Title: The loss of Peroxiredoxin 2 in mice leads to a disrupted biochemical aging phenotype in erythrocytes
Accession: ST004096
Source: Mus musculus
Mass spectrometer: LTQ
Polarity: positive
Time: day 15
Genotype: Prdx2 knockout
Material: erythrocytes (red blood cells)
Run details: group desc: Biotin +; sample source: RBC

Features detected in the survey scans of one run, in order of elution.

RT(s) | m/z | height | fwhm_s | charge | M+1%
340 | 313.3 | 2.5e4 | 3 | - | -
340 | 390.5 | 2.4e4 | 3 | - | -
340 | 312.5 | 2.4e4 | 3 | - | -
340 | 337.2 | 2.4e4 | 4 | - | -
340 | 830.5 | 2.2e4 | 7 | - | -
340 | 831.7 | 2.2e4 | 9 | - | -
340 | 378.4 | 1.9e4 | 4 | - | -
340 | 306.3 | 1.9e4 | 6 | - | -
340 | 377.3 | 1.8e4 | 3 | - | -
340 | 640.5 | 1.8e4 | 3 | - | -
340 | 345.3 | 1.7e4 | 2 | - | -
340 | 223.2 | 1.7e4 | 3 | - | -
340 | 344.2 | 1.6e4 | 4 | - | -
340 | 376.2 | 1.6e4 | 4 | - | -
340 | 497.5 | 1.5e4 | 2 | - | -
340 | 285.3 | 1.4e4 | 4 | - | -
340 | 293.3 | 1.4e4 | 2 | - | -
340 | 494.3 | 1.3e4 | 2 | - | -
340 | 170.1 | 1.3e4 | 3 | - | -
340 | 379.4 | 1.3e4 | 9 | - | -
340 | 502.5 | 1.3e4 | 5 | - | -
340 | 188.2 | 1.2e4 | 2 | - | -
340 | 262.2 | 1.2e4 | 4 | - | -
340 | 738.3 | 1.2e4 | 4 | - | -
340 | 874.5 | 1.2e4 | 5 | - | -
340 | 216.2 | 1.1e4 | 7 | - | -
340 | 696.7 | 1.1e4 | 6 | - | -
340 | 289.2 | 1.0e4 | 8 | - | -
340 | 277.2 | 9.7e3 | 6 | - | -
340 | 747.8 | 9.5e3 | 3 | - | -
340 | 885.6 | 9.2e3 | 3 | - | -
340 | 601.3 | 8.9e3 | 3 | - | -
340 | 193.2 | 8.7e3 | 3 | - | -
340 | 600.3 | 8.5e3 | 2 | - | -
340 | 267.2 | 7.9e3 | 5 | - | -
340 | 307.1 | 5.1e4 | 9 | - | -
340 | 413.3 | 4.1e4 | 8 | 1 | 44
340 | 335.4 | 3.2e4 | 2 | - | -
340 | 805.8 | 2.5e4 | 7 | - | -
340 | 282.3 | 2.3e4 | 3 | - | -
340 | 489.3 | 2.2e4 | 5 | - | -
340 | 371.3 | 2.0e4 | 4 | - | -
340 | 846.4 | 1.9e4 | 3 | 1 | 71
340 | 431.4 | 1.8e4 | 9 | - | -
340 | 778.5 | 1.8e4 | 4 | - | -
340 | 429.2 | 1.7e4 | 3 | - | -
340 | 750.4 | 1.5e4 | 4 | - | -
340 | 842.7 | 1.5e4 | 2 | - | -
340 | 514.3 | 1.5e4 | 6 | - | -
340 | 251.2 | 1.4e4 | 3 | - | -
340 | 728.7 | 1.4e4 | 8 | - | -
340 | 437.3 | 1.3e4 | 11 | - | -
340 | 870.4 | 1.3e4 | 4 | 1 | 63
340 | 656.6 | 1.3e4 | 7 | - | -
340 | 876.4 | 1.2e4 | 8 | - | -
340 | 881.7 | 1.2e4 | 4 | - | -
340 | 699.6 | 1.2e4 | 3 | - | -
340 | 517.4 | 1.2e4 | 6 | - | -
340 | 467.3 | 1.1e4 | 4 | - | -
340 | 493.3 | 9.1e3 | 6 | - | -
340 | 263.3 | 6.4e3 | 3 | - | -
341 | 411.9 | 5.2e4 | 9 | - | -
341 | 418.4 | 5.0e4 | 14 | - | -
341 | 854.5 | 3.0e4 | 6 | 1 | 66
341 | 858.4 | 2.7e4 | 3 | - | -
341 | 839.3 | 2.0e4 | 2 | - | -
341 | 722.6 | 1.6e4 | 4 | - | -
341 | 510.5 | 1.5e4 | 4 | 1 | 44
341 | 327.2 | 1.5e4 | 4 | - | -
341 | 558.2 | 1.3e4 | 2 | - | -
341 | 874.0 | 1.3e4 | 2 | - | -
341 | 720.6 | 1.0e4 | 6 | - | -
341 | 688.3 | 1.0e4 | 4 | - | -
341 | 253.3 | 9.5e3 | 4 | - | -
341 | 630.4 | 8.5e3 | 6 | - | -
341 | 623.5 | 7.7e3 | 5 | - | -
341 | 652.5 | 7.1e3 | 3 | - | -
341 | 550.3 | 6.6e3 | 4 | - | -
341 | 853.4 | 2.2e4 | 4 | - | -
341 | 357.3 | 2.0e4 | 3 | - | -
341 | 587.7 | 1.9e4 | 3 | - | -
341 | 433.3 | 1.6e4 | 8 | - | -
341 | 321.3 | 1.5e4 | 8 | - | -
341 | 309.3 | 1.1e4 | 4 | - | -
341 | 930.3 | 9.7e3 | 3 | - | -
341 | 536.2 | 6.7e3 | 4 | - | -
341 | 260.2 | 6.0e3 | 2 | - | -
341 | 503.5 | 2.2e4 | 2 | - | -
341 | 819.6 | 2.1e4 | 5 | - | -
341 | 373.3 | 1.7e4 | 8 | - | -
341 | 848.4 | 1.5e4 | 4 | - | -
341 | 878.5 | 1.4e4 | 6 | - | -
341 | 745.0 | 1.4e4 | 4 | - | -
341 | 586.2 | 1.3e4 | 3 | - | -
341 | 430.2 | 1.3e4 | 3 | - | -
341 | 663.3 | 1.2e4 | 6 | 1 | 57
341 | 691.1 | 1.1e4 | 6 | - | -
341 | 851.5 | 1.1e4 | 2 | - | -
341 | 872.5 | 1.1e4 | 4 | - | -
341 | 508.5 | 9.6e3 | 2 | - | -
341 | 918.4 | 7.1e3 | 6 | - | -
342 | 772.6 | 4.0e4 | 4 | 1 | 71
342 | 814.4 | 3.1e4 | 7 | - | -
342 | 856.5 | 2.2e4 | 7 | - | -
342 | 822.3 | 2.2e4 | 6 | 1 | 59
342 | 729.5 | 1.6e4 | 2 | - | -
342 | 889.2 | 9.8e3 | 5 | - | -
342 | 334.4 | 9.2e3 | 4 | - | -
342 | 687.5 | 8.4e3 | 2 | - | -
342 | 789.6 | 4.9e4 | 4 | - | -
342 | 817.4 | 4.2e4 | 7 | - | -
342 | 798.5 | 3.6e4 | 7 | - | -
342 | 676.6 | 2.7e4 | 2 | - | -
342 | 622.3 | 2.2e4 | 2 | - | -
342 | 767.3 | 2.2e4 | 6 | - | -
342 | 779.7 | 1.6e4 | 5 | - | -
342 | 591.3 | 1.3e4 | 4 | - | -
342 | 281.2 | 1.2e4 | 11 | - | -
342 | 747.1 | 6.3e3 | 4 | - | -
343 | 793.7 | 5.8e4 | 6 | - | -
343 | 346.1 | 4.2e4 | 2 | - | -
343 | 482.2 | 2.9e4 | 6 | 1 | 51
343 | 336.8 | 2.3e4 | 4 | - | -
343 | 492.2 | 2.1e4 | 4 | - | -
343 | 504.2 | 1.9e4 | 3 | - | -
343 | 308.2 | 1.7e4 | 5 | - | -
343 | 512.0 | 1.7e4 | 2 | - | -
343 | 861.8 | 1.6e4 | 2 | - | -
343 | 249.3 | 7.4e3 | 2 | - | -
343 | 780.5 | 3.9e4 | 7 | - | -
343 | 826.4 | 2.4e4 | 3 | - | -
343 | 825.8 | 1.8e4 | 8 | - | -
343 | 449.6 | 1.6e4 | 4 | - | -
343 | 569.3 | 1.1e4 | 2 | - | -
343 | 633.7 | 1.1e4 | 2 | - | -
343 | 751.4 | 9.7e3 | 5 | - | -
343 | 406.3 | 3.0e4 | 4 | - | -
343 | 442.3 | 2.2e4 | 8 | - | -
343 | 310.4 | 2.2e4 | 3 | - | -
343 | 415.4 | 1.9e4 | 3 | - | -
343 | 461.1 | 1.5e4 | 3 | - | -
343 | 862.4 | 1.3e4 | 4 | - | -
343 | 744.7 | 1.2e4 | 3 | - | -
343 | 561.5 | 1.1e4 | 4 | - | -
343 | 852.5 | 1.0e4 | 8 | - | -
343 | 690.5 | 9.7e3 | 4 | - | -
343 | 261.2 | 8.5e3 | 6 | - | -
343 | 879.6 | 8.0e3 | 6 | - | -
343 | 105.1 | 6.3e3 | 10 | - | -
344 | 818.4 | 4.7e4 | 7 | - | -
344 | 406.5 | 3.4e4 | 3 | - | -
344 | 797.4 | 2.2e4 | 3 | - | -
344 | 339.3 | 1.9e4 | 8 | - | -
344 | 665.4 | 1.1e4 | 4 | - | -
344 | 672.6 | 1.1e4 | 4 | - | -
344 | 233.5 | 7.6e3 | 4 | - | -
344 | 487.5 | 6.4e3 | 3 | - | -
344 | 547.5 | 6.1e4 | 3 | - | -
344 | 563.4 | 5.6e4 | 2 | 1 | 36
344 | 384.3 | 5.5e4 | 3 | - | -
344 | 546.4 | 3.7e4 | 2 | - | -
344 | 801.6 | 3.6e4 | 4 | - | -
344 | 398.5 | 2.9e4 | 3 | - | -
344 | 425.5 | 2.6e4 | 2 | - | -
344 | 403.4 | 1.9e4 | 4 | - | -
344 | 720.4 | 1.8e4 | 2 | 1 | 57
344 | 444.3 | 1.3e4 | 6 | - | -
344 | 295.3 | 1.2e4 | 9 | - | -
344 | 450.5 | 1.2e4 | 2 | - | -
344 | 319.4 | 1.2e4 | 4 | - | -
344 | 672.3 | 1.2e4 | 3 | - | -
344 | 554.5 | 1.2e4 | 2 | - | -
344 | 903.6 | 1.1e4 | 7 | - | -
344 | 584.5 | 1.1e4 | 3 | - | -
344 | 505.3 | 1.0e4 | 8 | - | -
344 | 495.4 | 1.0e4 | 4 | - | -
344 | 870.5 | 9.7e3 | 3 | - | -
344 | 600.5 | 9.7e3 | 2 | - | -
344 | 611.5 | 6.9e3 | 5 | - | -
345 | 800.5 | 2.6e4 | 6 | - | -
345 | 421.3 | 2.4e4 | 2 | - | -
345 | 540.4 | 1.7e4 | 2 | 1 | 45
345 | 268.2 | 1.6e4 | 2 | - | -
345 | 650.3 | 9.0e3 | 2 | - | -
345 | 674.6 | 8.6e3 | 8 | - | -
345 | 511.4 | 8.5e3 | 2 | - | -
345 | 688.1 | 8.3e3 | 2 | - | -
345 | 882.4 | 7.5e3 | 2 | - | -
345 | 544.3 | 7.2e3 | 5 | - | -
345 | 578.4 | 6.6e3 | 4 | - | -
345 | 573.4 | 6.2e3 | 10 | - | -
345 | 368.3 | 3.5e4 | 4 | - | -
345 | 818.7 | 2.7e4 | 3 | - | -
345 | 501.5 | 2.3e4 | 4 | - | -
345 | 311.3 | 1.4e4 | 5 | - | -
345 | 358.3 | 1.3e4 | 7 | - | -
345 | 286.2 | 1.2e4 | 5 | - | -
345 | 350.2 | 1.2e4 | 4 | - | -
345 | 235.2 | 1.1e4 | 4 | - | -
345 | 262.0 | 1.1e4 | 5 | - | -
345 | 860.9 | 1.1e4 | 3 | - | -
345 | 864.4 | 9.4e3 | 4 | - | -
345 | 535.6 | 9.3e3 | 8 | - | -
345 | 673.4 | 8.8e3 | 5 | - | -
345 | 237.2 | 8.2e3 | 4 | - | -
345 | 664.4 | 7.5e3 | 3 | - | -
345 | 252.2 | 6.7e3 | 3 | - | -
345 | 842.2 | 3.6e4 | 4 | - | -
345 | 426.2 | 3.5e4 | 3 | - | -
345 | 361.4 | 2.7e4 | 8 | - | -
345 | 160.4 | 2.1e4 | 8 | - | -
345 | 496.3 | 1.5e4 | 5 | - | -
345 | 348.2 | 1.1e4 | 11 | - | -
345 | 238.2 | 1.0e4 | 4 | - | -
345 | 429.3 | 1.0e4 | 17 | - | -
345 | 884.4 | 9.9e3 | 4 | - | -
345 | 863.5 | 8.4e3 | 2 | - | -
345 | 333.5 | 8.0e3 | 4 | - | -
345 | 646.4 | 7.9e3 | 4 | - | -
345 | 276.1 | 7.9e3 | 4 | - | -
345 | 134.1 | 6.9e3 | 2 | - | -
346 | 360.3 | 5.7e4 | 10 | - | -
346 | 174.3 | 2.2e4 | 4 | - | -
346 | 820.3 | 2.1e4 | 9 | - | -
346 | 367.3 | 2.1e4 | 5 | - | -
346 | 844.5 | 1.7e4 | 6 | 1 | 68
346 | 600.2 | 1.1e4 | 3 | - | -
346 | 116.2 | 6.4e3 | 7 | - | -
346 | 132.4 | 6.3e3 | 6 | - | -
346 | 775.5 | 6.3e3 | 4 | - | -
346 | 439.5 | 4.9e4 | 4 | - | -
346 | 150.2 | 2.6e4 | 16 | - | -
346 | 345.1 | 2.3e4 | 5 | - | -
346 | 364.2 | 2.3e4 | 3 | - | -
346 | 320.2 | 2.2e4 | 3 | - | -
346 | 390.5 | 2.1e4 | 3 | - | -
346 | 336.4 | 1.9e4 | 7 | - | -
346 | 874.5 | 1.8e4 | 7 | - | -
346 | 273.2 | 1.5e4 | 7 | - | -
346 | 592.3 | 1.3e4 | 3 | - | -
346 | 608.1 | 1.0e4 | 4 | - | -
346 | 460.2 | 1.0e4 | 7 | - | -
346 | 259.2 | 9.5e3 | 9 | - | -
346 | 305.3 | 7.5e3 | 8 | - | -
346 | 379.0 | 6.7e3 | 3 | - | -
346 | 118.2 | 6.6e3 | 4 | - | -
347 | 824.0 | 3.3e4 | 3 | 1 | 84
347 | 172.3 | 2.6e4 | 10 | - | -
347 | 807.6 | 2.4e4 | 3 | - | -
347 | 114.2 | 2.2e4 | 16 | - | -
347 | 366.2 | 1.7e4 | 2 | - | -
347 | 100.2 | 1.4e4 | 7 | - | -
347 | 230.1 | 1.2e4 | 13 | - | -
347 | 438.2 | 1.1e4 | 3 | - | -
347 | 446.3 | 1.1e4 | 6 | - | -
347 | 586.4 | 1.1e4 | 4 | - | -
347 | 648.4 | 9.6e3 | 2 | - | -
347 | 131.2 | 9.5e3 | 6 | - | -
347 | 738.4 | 8.9e3 | 2 | - | -
347 | 386.2 | 3.7e4 | 3 | - | -
347 | 369.3 | 2.5e4 | 5 | - | -
347 | 349.3 | 1.7e4 | 6 | - | -
347 | 842.8 | 1.7e4 | 3 | - | -
347 | 678.4 | 1.6e4 | 2 | - | -
347 | 572.4 | 9.8e3 | 2 | - | -
347 | 158.2 | 9.4e3 | 6 | - | -
347 | 886.4 | 8.6e3 | 9 | - | -
347 | 468.4 | 7.9e3 | 12 | - | -
347 | 701.5 | 7.6e3 | 4 | - | -
347 | 606.9 | 6.7e3 | 5 | - | -
347 | 729.5 | 6.4e3 | 2 | - | -
347 | 634.7 | 6.1e3 | 3 | - | -
347 | 186.1 | 2.5e4 | 5 | - | -
347 | 498.3 | 2.2e4 | 4 | - | -
347 | 239.2 | 1.8e4 | 16 | - | -
347 | 495.9 | 1.6e4 | 2 | - | -
347 | 176.2 | 1.2e4 | 9 | - | -
347 | 916.4 | 1.2e4 | 4 | - | -
347 | 591.4 | 1.1e4 | 4 | - | -
347 | 480.3 | 9.3e3 | 9 | - | -
347 | 430.2 | 8.8e3 | 3 | - | -
348 | 526.0 | 5.5e4 | 3 | 1 | 32
348 | 867.7 | 3.1e4 | 4 | - | -
348 | 197.1 | 2.6e4 | 10 | - | -
348 | 298.3 | 2.0e4 | 3 | - | -
348 | 322.4 | 1.5e4 | 7 | - | -
348 | 465.5 | 1.1e4 | 6 | - | -
348 | 851.4 | 9.9e3 | 6 | - | -
348 | 192.2 | 9.6e3 | 6 | - | -
348 | 500.2 | 6.7e3 | 3 | - | -
348 | 467.2 | 2.8e4 | 4 | - | -
348 | 164.2 | 2.2e4 | 4 | - | -
348 | 538.2 | 2.2e4 | 4 | - | -
348 | 196.1 | 2.1e4 | 16 | - | -
348 | 872.0 | 1.9e4 | 3 | 1 | 76
348 | 133.1 | 1.5e4 | 12 | - | -
348 | 461.5 | 1.4e4 | 4 | - | -
348 | 532.3 | 7.9e3 | 2 | - | -
349 | 205.1 | 4.1e4 | 16 | - | -
349 | 362.2 | 3.7e4 | 3 | - | -
349 | 853.4 | 3.4e4 | 4 | - | -
349 | 343.4 | 2.4e4 | 2 | - | -
349 | 593.1 | 1.6e4 | 2 | - | -
349 | 432.3 | 1.5e4 | 5 | - | -
349 | 757.5 | 1.4e4 | 4 | - | -
349 | 227.1 | 1.4e4 | 5 | - | -
349 | 636.3 | 1.2e4 | 8 | - | -
349 | 497.3 | 9.8e3 | 6 | - | -
349 | 289.2 | 9.6e3 | 6 | - | -
349 | 823.5 | 7.9e3 | 3 | - | -
349 | 233.1 | 6.9e3 | 2 | - | -
349 | 128.3 | 6.2e3 | 3 | - | -
349 | 210.2 | 2.6e4 | 16 | - | -
349 | 716.3 | 2.3e4 | 3 | 1 | 59
349 | 871.1 | 2.0e4 | 4 | - | -
349 | 455.1 | 1.9e4 | 9 | - | -
349 | 826.7 | 1.9e4 | 5 | - | -
349 | 539.3 | 1.6e4 | 7 | - | -
349 | 533.4 | 1.4e4 | 4 | - | -
349 | 848.5 | 1.4e4 | 7 | - | -
349 | 231.1 | 1.2e4 | 8 | - | -
349 | 878.8 | 7.5e3 | 3 | - | -
349 | 141.2 | 6.1e3 | 4 | - | -
349 | 314.2 | 1.9e4 | 2 | - | -
349 | 798.9 | 1.8e4 | 7 | - | -
349 | 871.5 | 1.6e4 | 2 | - | -
349 | 124.1 | 1.5e4 | 10 | - | -
349 | 900.5 | 1.4e4 | 3 | - | -
349 | 735.6 | 1.3e4 | 6 | - | -
349 | 578.5 | 1.2e4 | 3 | - | -
349 | 604.7 | 9.3e3 | 2 | - | -
349 | 722.2 | 9.3e3 | 3 | - | -
349 | 463.5 | 8.4e3 | 5 | - | -
349 | 319.3 | 8.1e3 | 5 | - | -
349 | 162.1 | 6.5e3 | 4 | - | -
350 | 410.4 | 3.3e4 | 12 | - | -
350 | 807.1 | 2.0e4 | 3 | - | -
350 | 434.2 | 1.9e4 | 6 | - | -
350 | 388.3 | 1.9e4 | 15 | - | -
350 | 224.1 | 1.9e4 | 10 | - | -
350 | 365.3 | 1.7e4 | 2 | - | -
350 | 183.2 | 1.6e4 | 6 | - | -
350 | 352.4 | 1.6e4 | 7 | - | -
350 | 326.4 | 1.5e4 | 4 | - | -
350 | 638.3 | 1.2e4 | 5 | - | -
350 | 191.2 | 1.2e4 | 15 | - | -
350 | 137.1 | 8.2e3 | 7 | - | -
350 | 249.2 | 8.1e3 | 6 | - | -
350 | 375.3 | 3.6e4 | 3 | - | -
350 | 376.2 | 2.2e4 | 3 | - | -
350 | 184.2 | 2.1e4 | 7 | - | -
350 | 380.2 | 1.8e4 | 4 | - | -
350 | 859.6 | 1.6e4 | 4 | - | -
350 | 187.1 | 1.6e4 | 17 | - | -
350 | 611.1 | 1.4e4 | 2 | - | -
350 | 215.2 | 1.3e4 | 10 | - | -
350 | 345.3 | 1.2e4 | 5 | - | -
350 | 547.4 | 8.8e3 | 2 | - | -
350 | 877.6 | 7.1e3 | 6 | - | -
350 | 803.3 | 6.2e3 | 2 | - | -
351 | 838.5 | 3.1e4 | 6 | - | -
351 | 369.4 | 2.2e4 | 4 | - | -
351 | 477.5 | 2.2e4 | 7 | - | -
351 | 598.5 | 2.0e4 | 3 | - | -
351 | 854.6 | 1.8e4 | 5 | - | -
351 | 178.2 | 1.5e4 | 6 | - | -
351 | 642.4 | 1.2e4 | 4 | - | -
351 | 444.0 | 1.1e4 | 3 | - | -
351 | 864.7 | 1.0e4 | 5 | - | -
351 | 912.4 | 1.0e4 | 5 | - | -
351 | 233.3 | 1.0e4 | 3 | - | -
351 | 292.3 | 9.4e3 | 3 | - | -
351 | 262.2 | 8.7e3 | 5 | - | -
351 | 192.3 | 8.6e3 | 5 | - | -
351 | 524.0 | 6.1e3 | 4 | - | -
351 | 420.2 | 4.3e4 | 16 | 1 | 45
351 | 412.3 | 3.8e4 | 3 | - | -
351 | 897.3 | 3.2e4 | 3 | - | -
351 | 645.8 | 3.1e4 | 1 | 1 | 36
351 | 478.0 | 2.8e4 | 6 | 1 | 42
351 | 900.1 | 2.6e4 | 4 | - | -
351 | 821.0 | 2.6e4 | 4 | 1 | 70
351 | 206.2 | 2.3e4 | 9 | - | -
351 | 870.2 | 2.0e4 | 2 | - | -
351 | 776.5 | 1.8e4 | 5 | - | -
351 | 610.2 | 1.7e4 | 3 | - | -
351 | 748.5 | 1.6e4 | 4 | 1 | 49
351 | 212.1 | 1.6e4 | 6 | - | -
351 | 157.2 | 1.6e4 | 3 | - | -
351 | 439.7 | 1.5e4 | 3 | - | -
351 | 170.2 | 1.5e4 | 3 | - | -
351 | 841.8 | 1.5e4 | 3 | - | -
351 | 381.4 | 1.4e4 | 4 | - | -
351 | 416.1 | 1.3e4 | 5 | - | -
351 | 159.2 | 1.3e4 | 6 | - | -
351 | 260.2 | 1.2e4 | 2 | - | -
351 | 849.4 | 1.2e4 | 4 | - | -
351 | 226.3 | 1.1e4 | 3 | - | -
351 | 670.3 | 1.1e4 | 2 | - | -
351 | 861.2 | 1.0e4 | 3 | - | -
